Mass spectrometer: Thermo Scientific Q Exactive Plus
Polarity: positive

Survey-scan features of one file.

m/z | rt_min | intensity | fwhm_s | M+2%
674.4864 | 14.52 | 5.2e5 | 9 | -
492.3625 | 14.52 | 5.1e5 | 3 | -
484.4718 | 14.52 | 4.9e5 | 10 | -
514.3364 | 14.53 | 1.5e6 | 3 | -
612.4659 | 14.53 | 1.1e6 | 4 | -
470.3498 | 14.53 | 1.1e6 | 3 | -
744.5451 | 14.53 | 6.7e5 | 4 | -
672.4880 | 14.53 | 5.7e5 | 4 | -
519.2921 | 14.53 | 4.8e5 | 2 | -
663.4641 | 14.54 | 1.5e6 | 4 | -
846.5768 | 14.54 | 9.3e5 | 6 | 18
395.3628 | 14.54 | 8.0e5 | 3 | -
520.3756 | 14.54 | 4.7e5 | 6 | -
448.3367 | 14.56 | 9.5e5 | 5 | -
350.2896 | 14.56 | 4.9e5 | 3 | -
619.4378 | 14.57 | 2.5e6 | 4 | -
493.8509 | 14.57 | 1.3e6 | 9 | -
482.8599 | 14.57 | 1.2e6 | 10 | -
700.5193 | 14.57 | 1.2e6 | 3 | -
628.4617 | 14.57 | 7.9e5 | 4 | 82
597.4557 | 14.57 | 6.2e5 | 3 | -
548.2993 | 14.58 | 4.4e6 | 4 | -
568.4409 | 14.58 | 2.1e6 | 4 | -
531.2729 | 14.58 | 2.1e6 | 4 | -
538.5182 | 14.58 | 1.8e6 | 17 | -
964.7120 | 14.58 | 6.9e5 | 9 | 19
576.3307 | 14.58 | 6.2e5 | 3 | -
652.4731 | 14.58 | 6.0e5 | 8 | -
834.6129 | 14.58 | 5.7e5 | 3 | -
723.5401 | 14.58 | 5.4e5 | 20 | -
499.3705 | 14.58 | 5.0e5 | 5 | -
575.4118 | 14.60 | 3.5e6 | 4 | 6
656.4928 | 14.60 | 2.0e6 | 3 | -
584.4356 | 14.60 | 1.3e6 | 4 | -
553.4298 | 14.60 | 8.4e5 | 4 | -
790.5869 | 14.60 | 8.2e5 | 4 | -
612.4665 | 14.64 | 2.6e6 | 4 | -
490.3653 | 14.64 | 2.5e6 | 8 | -
746.5611 | 14.64 | 1.4e6 | 4 | -
509.4037 | 14.64 | 1.1e6 | 5 | -
554.4617 | 14.64 | 6.4e5 | 4 | -
702.5350 | 14.65 | 3.1e6 | 4 | -
540.4095 | 14.65 | 2.0e6 | 3 | -
608.4466 | 14.65 | 8.5e5 | 10 | -
672.4882 | 14.65 | 5.3e5 | 6 | -
256.2633 | 14.66 | 1.2e6 | 4 | -
455.3446 | 14.66 | 7.4e5 | 5 | -
465.3780 | 14.68 | 3.2e6 | 3 | -
476.3500 | 14.68 | 1.9e6 | 8 | -
510.4357 | 14.68 | 1.3e6 | 4 | -
527.3836 | 14.68 | 1.1e6 | 10 | -
586.4332 | 14.68 | 9.9e5 | 8 | -
564.9222 | 14.68 | 5.9e5 | 9 | -
571.4118 | 14.68 | 4.9e5 | 5 | -
496.3834 | 14.69 | 2.2e6 | 3 | -
628.4619 | 14.69 | 9.2e5 | 3 | -
521.3835 | 14.69 | 6.6e5 | 4 | -
467.8368 | 14.69 | 6.0e5 | 6 | -
478.8277 | 14.69 | 6.0e5 | 6 | -
529.3704 | 14.69 | 5.6e5 | 4 | -
619.4361 | 14.69 | 5.4e5 | 4 | -
848.6291 | 14.69 | 4.6e5 | 6 | -
421.3517 | 14.70 | 3.1e6 | 3 | -
466.4095 | 14.70 | 1.4e6 | 3 | -
934.6656 | 14.70 | 1.4e6 | 6 | 18
584.4359 | 14.72 | 1.6e6 | 3 | -
499.3707 | 14.72 | 1.3e6 | 3 | -
476.8516 | 14.72 | 1.0e6 | 8 | -
564.4204 | 14.72 | 9.2e5 | 8 | -
804.6028 | 14.72 | 6.3e5 | 5 | -
452.3576 | 14.73 | 1.4e6 | 4 | -
485.3442 | 14.73 | 1.0e6 | 3 | -
477.3575 | 14.74 | 1.8e6 | 3 | -
475.3421 | 14.74 | 8.9e5 | 6 | -
399.3077 | 14.76 | 2.1e6 | 4 | -
377.3257 | 14.76 | 1.9e6 | 5 | -
540.4096 | 14.76 | 1.9e6 | 4 | -
436.3628 | 14.77 | 4.3e6 | 3 | -
455.3447 | 14.77 | 1.6e6 | 3 | -
441.3181 | 14.77 | 1.2e6 | 3 | -
496.3836 | 14.78 | 2.8e6 | 3 | -
645.4691 | 14.80 | 4.0e6 | 3 | 9
640.5138 | 14.80 | 1.5e6 | 3 | 10
623.4872 | 14.80 | 9.9e5 | 3 | -
439.3570 | 14.80 | 9.1e5 | 4 | -
848.6291 | 14.81 | 6.3e5 | 5 | -
904.6190 | 14.81 | 4.7e5 | 6 | -
452.3577 | 14.82 | 2.3e6 | 3 | -
392.3368 | 14.82 | 1.3e6 | 3 | -
804.6031 | 14.83 | 1.2e6 | 3 | 12
542.4069 | 14.83 | 6.2e5 | 9 | -
333.2996 | 14.87 | 2.1e6 | 5 | 3
760.5779 | 14.87 | 1.7e6 | 4 | 12
350.3262 | 14.87 | 1.6e6 | 5 | -
358.2437 | 14.87 | 1.3e6 | 3 | -
234.1320 | 14.87 | 9.5e5 | 5 | -
355.2815 | 14.87 | 7.4e5 | 5 | -
316.2844 | 14.89 | 1.8e6 | 4 | -
716.5507 | 14.90 | 3.0e6 | 4 | 10
522.8718 | 14.93 | 9.2e5 | 6 | -
511.8810 | 14.93 | 7.6e5 | 9 | -
537.2853 | 14.94 | 5.4e5 | 3 | -
336.2894 | 14.95 | 2.7e6 | 3 | -
297.2787 | 14.95 | 2.1e6 | 3 | -
519.3865 | 14.95 | 1.9e6 | 6 | -
659.4807 | 14.95 | 5.7e5 | 8 | -
637.4677 | 14.95 | 4.7e5 | 11 | -
556.4050 | 14.97 | 8.9e5 | 10 | -
589.4280 | 14.99 | 6.7e5 | 5 | -
505.3708 | 15.02 | 3.4e6 | 9 | -
504.3631 | 15.02 | 9.8e5 | 7 | -
582.4570 | 15.02 | 7.8e5 | 4 | -
507.8486 | 15.02 | 6.1e5 | 8 | -
545.4016 | 15.03 | 1.4e6 | 4 | 6
330.3001 | 15.04 | 1.3e6 | 3 | -
313.2735 | 15.04 | 1.3e6 | 3 | -
335.2554 | 15.04 | 6.5e5 | 3 | -
538.4305 | 15.06 | 1.2e6 | 3 | -
490.3475 | 15.06 | 7.0e5 | 5 | -
615.4547 | 15.06 | 6.1e5 | 10 | -
510.3995 | 15.06 | 4.7e5 | 4 | -
501.3754 | 15.07 | 2.1e6 | 5 | 6
593.4415 | 15.07 | 5.7e5 | 10 | -
494.4046 | 15.09 | 8.0e5 | 5 | -
457.3497 | 15.12 | 1.4e6 | 4 | 5
698.4982 | 15.12 | 6.8e5 | 8 | 10
450.3788 | 15.14 | 5.1e5 | 4 | -
328.3209 | 15.20 | 7.9e5 | 3 | -
408.3680 | 15.26 | 1.3e6 | 5 | -
556.5295 | 15.26 | 8.8e5 | 13 | 8
485.3595 | 15.26 | 4.5e6 | 3 | 5
427.3567 | 15.26 | 4.3e6 | 4 | 5
445.3672 | 15.26 | 2.0e6 | 4 | 6
406.3288 | 15.26 | 2.0e6 | 3 | 3
384.3469 | 15.26 | 1.6e6 | 4 | 3
463.3777 | 15.26 | 9.7e5 | 4 | -
338.3415 | 15.26 | 5.8e5 | 5 | -
730.5665 | 15.29 | 5.0e5 | 5 | 10
549.4150 | 15.30 | 2.5e6 | 5 | -
534.3917 | 15.30 | 2.0e6 | 5 | -
548.4075 | 15.30 | 9.1e5 | 5 | -
533.3840 | 15.30 | 7.8e5 | 5 | -
686.5406 | 15.31 | 7.9e5 | 5 | 9
519.3686 | 15.31 | 5.6e5 | 4 | -
642.5148 | 15.36 | 9.8e5 | 4 | 8
110.0200 | 15.37 | 9.5e5 | 10 | -
598.4883 | 15.39 | 1.4e6 | 3 | 8
512.5033 | 15.42 | 1.5e6 | 16 | 6
554.4624 | 15.43 | 1.6e6 | 4 | 6
510.4360 | 15.49 | 9.9e5 | 4 | 6
563.4125 | 15.60 | 6.1e5 | 4 | -
144.9821 | 15.60 | 5.5e5 | 10 | -
578.4358 | 15.60 | 5.4e5 | 4 | -
578.4364 | 15.68 | 1.2e6 | 9 | -
563.4133 | 15.68 | 1.1e6 | 5 | -
144.9821 | 15.68 | 5.3e5 | 23 | -
284.2948 | 15.75 | 7.4e5 | 3 | 2
124.0868 | 15.97 | 2.7e6 | 2 | -
123.0793 | 15.97 | 9.1e5 | 2 | -
596.4882 | 15.98 | 5.6e5 | 3 | 8
592.4338 | 16.04 | 5.0e5 | 8 | 2
607.4576 | 16.24 | 5.5e5 | 11 | -
144.9822 | 16.65 | 4.6e5 | 7 | -
636.4788 | 16.73 | 4.8e5 | 14 | -
144.9822 | 16.84 | 5.2e5 | 11 | -
144.9822 | 16.99 | 7.1e5 | 10 | -
144.9823 | 17.15 | 6.4e5 | 3 | -
144.9822 | 17.37 | 7.7e5 | 13 | -
144.9822 | 17.39 | 8.7e5 | 3 | -
144.9822 | 17.59 | 1.0e6 | 7 | -
144.9822 | 17.63 | 9.2e5 | 4 | -
144.9822 | 17.75 | 1.0e6 | 3 | -
146.9803 | 17.77 | 5.0e5 | 2 | -
144.9821 | 17.78 | 1.1e6 | 8 | -
144.9821 | 17.95 | 2.6e6 | 4 | -
146.9803 | 17.95 | 1.2e6 | 4 | -
536.1648 | 18.01 | 1.9e6 | 11 | 30
90.9766 | 18.01 | 8.7e5 | 3 | -
107.9668 | 18.02 | 1.2e6 | 3 | -
144.9821 | 18.03 | 4.3e6 | 6 | 96
540.5346 | 18.03 | 7.0e5 | 6 | 7
129.9876 | 18.05 | 1.7e6 | 5 | -
141.9586 | 18.05 | 1.7e6 | 3 | -
104.0706 | 18.05 | 7.7e5 | 4 | -
87.0442 | 18.05 | 6.7e5 | 3 | -
122.0964 | 18.06 | 4.2e6 | 6 | -
224.1281 | 18.06 | 2.5e6 | 2 | -
304.8942 | 18.06 | 2.0e6 | 3 | -
123.0804 | 18.06 | 1.9e6 | 3 | -
760.5843 | 18.06 | 1.9e6 | 5 | 11
140.0681 | 18.06 | 1.7e6 | 3 | -
128.1069 | 18.06 | 1.5e6 | 6 | -
86.0602 | 18.06 | 1.4e6 | 5 | -
274.2739 | 18.06 | 1.4e6 | 3 | -
140.9955 | 18.06 | 1.3e6 | 6 | -
90.0913 | 18.06 | 1.3e6 | 3 | -
194.1175 | 18.06 | 1.1e6 | 3 | -
138.0913 | 18.06 | 9.6e5 | 4 | -
108.0807 | 18.06 | 6.9e5 | 6 | -
786.5994 | 18.06 | 6.1e5 | 5 | -
156.1384 | 18.06 | 6.1e5 | 4 | -
782.5669 | 18.06 | 6.0e5 | 2 | -
103.9554 | 18.06 | 5.1e5 | 5 | -
104.1069 | 18.06 | 4.9e5 | 2 | -
186.9808 | 18.07 | 3.3e6 | 4 | -
209.9459 | 18.07 | 1.3e6 | 3 | -
758.5686 | 18.07 | 1.3e6 | 5 | -
107.5170 | 18.07 | 6.7e5 | 3 | -
111.5217 | 18.08 | 4.0e6 | 5 | -
328.9149 | 18.08 | 3.2e6 | 6 | 34
99.0121 | 18.08 | 3.1e6 | 8 | -
287.8883 | 18.08 | 2.9e6 | 8 | -
92.0368 | 18.08 | 2.9e6 | 4 | 27
223.9881 | 18.08 | 2.4e6 | 11 | -
181.9881 | 18.08 | 2.1e6 | 5 | -
180.9896 | 18.08 | 2.0e6 | 6 | -
137.9872 | 18.08 | 1.9e6 | 7 | -
113.0165 | 18.08 | 1.9e6 | 8 | -
120.0253 | 18.08 | 1.9e6 | 7 | -
169.9771 | 18.08 | 1.6e6 | 7 | -
128.9505 | 18.08 | 1.5e6 | 8 | -
112.5189 | 18.08 | 1.3e6 | 2 | -
209.0127 | 18.08 | 1.3e6 | 4 | -
196.0165 | 18.08 | 1.2e6 | 8 | -
140.9614 | 18.08 | 1.0e6 | 5 | -
130.5215 | 18.08 | 8.2e5 | 6 | -
111.5189 | 18.08 | 8.2e5 | 7 | -
181.0143 | 18.08 | 8.0e5 | 4 | -
203.0214 | 18.08 | 7.6e5 | 7 | -
224.0115 | 18.08 | 6.5e5 | 6 | -
406.7474 | 18.08 | 6.2e5 | 5 | -
111.9842 | 18.08 | 6.1e5 | 6 | -
143.9807 | 18.08 | 5.7e5 | 5 | -
136.9998 | 18.08 | 5.2e5 | 4 | -
179.9853 | 18.08 | 4.9e5 | 5 | -
90.5067 | 18.10 | 2.9e6 | 6 | -
159.9689 | 18.10 | 2.7e6 | 15 | -
152.9947 | 18.10 | 2.6e6 | 8 | -
112.9665 | 18.10 | 2.6e6 | 4 | 52
88.5090 | 18.10 | 2.0e6 | 6 | -
90.0082 | 18.10 | 2.0e6 | 6 | -
108.5173 | 18.10 | 1.9e6 | 8 | -
153.9932 | 18.10 | 1.7e6 | 6 | -
155.9904 | 18.10 | 1.2e6 | 7 | -
91.5044 | 18.10 | 1.2e6 | 5 | -
90.5257 | 18.10 | 1.1e6 | 7 | -
122.9636 | 18.10 | 1.0e6 | 6 | -
89.0082 | 18.10 | 1.0e6 | 6 | -
121.0230 | 18.10 | 9.5e5 | 4 | -
161.9951 | 18.10 | 7.8e5 | 6 | -
158.9859 | 18.10 | 7.7e5 | 8 | -
100.0137 | 18.10 | 7.7e5 | 5 | -
114.0164 | 18.10 | 6.5e5 | 3 | -
167.9862 | 18.10 | 6.4e5 | 4 | -
96.9607 | 18.10 | 6.4e5 | 7 | -
101.5086 | 18.10 | 6.2e5 | 7 | -
407.7554 | 18.10 | 5.2e5 | 3 | -
110.5184 | 18.11 | 2.1e6 | 6 | -
174.9532 | 18.11 | 1.2e6 | 4 | -
131.5333 | 18.11 | 1.0e6 | 6 | -
131.9295 | 18.11 | 7.6e5 | 4 | -
102.0337 | 18.11 | 7.1e5 | 6 | -
182.9616 | 18.11 | 5.0e5 | 11 | -
97.9686 | 18.12 | 3.9e6 | 3 | -
172.9561 | 18.12 | 3.8e6 | 3 | -
111.9681 | 18.12 | 3.6e6 | 7 | -
131.9740 | 18.12 | 2.0e6 | 11 | -
99.0103 | 18.12 | 1.2e6 | 8 | -
130.5331 | 18.12 | 1.1e6 | 8 | -
318.8861 | 18.12 | 1.0e6 | 3 | -
98.5083 | 18.12 | 8.1e5 | 5 | -
112.5195 | 18.12 | 7.9e5 | 4 | -
117.9593 | 18.13 | 1.1e6 | 10 | -
90.0067 | 18.13 | 6.6e5 | 5 | -
84.0808 | 18.15 | 2.6e6 | 19 | -
199.9749 | 18.15 | 7.0e5 | 25 | -
110.0163 | 18.15 | 6.2e5 | 8 | -
200.9953 | 18.17 | 2.3e6 | 24 | -
98.0135 | 18.20 | 2.4e6 | 6 | -
99.5122 | 18.21 | 3.7e6 | 3 | -
114.0911 | 18.27 | 3.2e6 | 10 | -
158.0027 | 18.28 | 4.8e5 | 40 | -
114.0911 | 18.41 | 4.1e6 | 21 | -
158.9611 | 18.50 | 1.9e6 | 18 | -
158.9611 | 18.61 | 2.0e6 | 7 | -
114.0911 | 18.68 | 3.3e6 | 18 | -
88.0756 | 18.76 | 1.0e6 | 28 | -
88.0756 | 18.86 | 1.0e6 | 9 | -
118.0860 | 18.91 | 3.0e6 | 18 | -
158.9611 | 18.91 | 2.3e6 | 18 | -
98.5118 | 18.96 | 4.3e6 | 2 | -
114.0912 | 18.96 | 2.5e6 | 28 | -
113.9635 | 18.96 | 2.3e6 | 23 | -
110.0199 | 18.96 | 1.4e6 | 4 | -
88.0756 | 18.96 | 1.0e6 | 50 | -
98.5119 | 18.97 | 3.7e6 | 5 | -
158.9611 | 19.06 | 2.3e6 | 12 | -
118.0860 | 19.19 | 3.1e6 | 23 | -
158.9611 | 19.20 | 2.4e6 | 11 | -
118.0860 | 19.34 | 3.0e6 | 4 | -
158.9611 | 19.35 | 2.3e6 | 4 | -
113.9635 | 19.41 | 1.9e6 | 4 | -
118.0860 | 19.47 | 2.8e6 | 22 | -
113.9635 | 19.71 | 2.0e6 | 18 | -
158.9611 | 19.78 | 2.2e6 | 7 | -
98.5119 | 19.95 | 3.2e6 | 26 | -
